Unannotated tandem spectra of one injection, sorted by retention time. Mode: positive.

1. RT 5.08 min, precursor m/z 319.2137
strong (>30%): 123.0558 179.1235 265.1662
medium (5-30%): 109.0388 135.0570 180.1270
weak (<5%): 95.0579 107.0593 109.0747 119.0600 121.0758 124.0589 137.0728 149.0734 193.1408 247.1548 266.1700 303.2205

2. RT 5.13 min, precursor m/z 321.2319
strong (>30%): 123.0558 179.1234
medium (5-30%): 109.0384 135.0579 180.1273 265.1667 321.2319
weak (<5%): 93.0428 95.0573 119.0609 124.0593 135.0941 137.0732 145.0797 147.0940 193.1401 266.1729 303.2204

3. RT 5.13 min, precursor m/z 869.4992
strong (>30%): 154.9886 263.2234 337.2640
medium (5-30%): 98.9570 173.0013 245.2113 264.2269 338.2675 417.2331 418.2367 599.5029
weak (<5%): 95.0584 109.0746 123.0922 149.1110 163.1267 165.1432 246.2166

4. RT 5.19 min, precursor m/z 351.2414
strong (>30%): 349.2266 351.2397
medium (5-30%): 91.0233 107.0595 119.0589 121.0779 131.0612 157.0787 159.0937 181.1085 197.1133 233.0965 251.1152
weak (<5%): 123.0939 151.0906 207.0827 259.1940 331.2305

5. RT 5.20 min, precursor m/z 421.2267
strong (>30%): 146.9594 321.1328 421.2261
medium (5-30%): 203.0268 221.0387 322.1371
weak (<5%): 141.0658 222.0425 337.1974 419.1767

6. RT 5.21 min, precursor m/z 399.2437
strong (>30%): 98.9568 142.9878 199.0547
medium (5-30%): 83.0561 101.0689 124.9751 299.1507 337.1957
weak (<5%): 102.0739 119.0606 200.0554 243.0848 256.1776 257.1833 300.1536 319.1847 397.2965 399.2474

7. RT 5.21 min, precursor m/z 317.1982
strong (>30%): 95.0584 109.0749 133.0773 147.0954 149.0736 317.1984
medium (5-30%): 83.0556 97.0741 105.0436 107.0585 119.0593 121.0754 123.0552 147.0575 165.1063 175.1271 179.1222 255.1951

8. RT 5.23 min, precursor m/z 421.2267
strong (>30%): 146.9592 221.0387 321.1335 421.2257
medium (5-30%): 203.0272 322.1368 337.1931
weak (<5%): 81.0405 91.0253 95.0585 98.9579 105.0418 133.0767 154.9875 159.0981 173.0759 319.1824 406.3011

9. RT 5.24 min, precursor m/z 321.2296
strong (>30%): 123.0562 135.0576 179.1239 265.1649 321.2316
medium (5-30%): 81.0407 95.0585 109.0376 121.0771 133.0763 137.0715 147.0944 149.0741 177.1078 180.1253 191.1603 263.1518 319.2128

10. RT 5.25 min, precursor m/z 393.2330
strong (>30%): 98.9566 154.9889 256.1766 353.2003
medium (5-30%): 81.0412 83.0567 85.0729 95.0585 107.0594 109.0748 123.0920 210.1670 226.1625 228.1814 238.1658 253.1816 354.2036
weak (<5%): 391.2919

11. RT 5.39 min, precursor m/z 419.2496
strong (>30%): 98.9574 154.9888
medium (5-30%): 79.0242 83.0572 86.0671 93.0434 95.0582 97.0745 105.0434 109.0737 121.0758 122.0698 135.0931 173.1113 334.2234
weak (<5%): 97.0368 123.0947 133.0775

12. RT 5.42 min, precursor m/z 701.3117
strong (>30%): 237.0350 288.1473 293.1075 389.1631 390.1676 391.2375
medium (5-30%): 204.0479 238.0384 258.1359 261.1358 286.1316 289.1494 294.1099 307.0818 333.1931 359.2104 391.1763 392.2411

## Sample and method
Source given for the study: Several mushrooms species
Mass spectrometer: impact HD
Sample: extract: methanol; material: mushroom fruiting body tissue; setting: wild collected, mushroom festival, rural
Dataset: Mount Pisgah Mushrooms 2019 Samples
Accession: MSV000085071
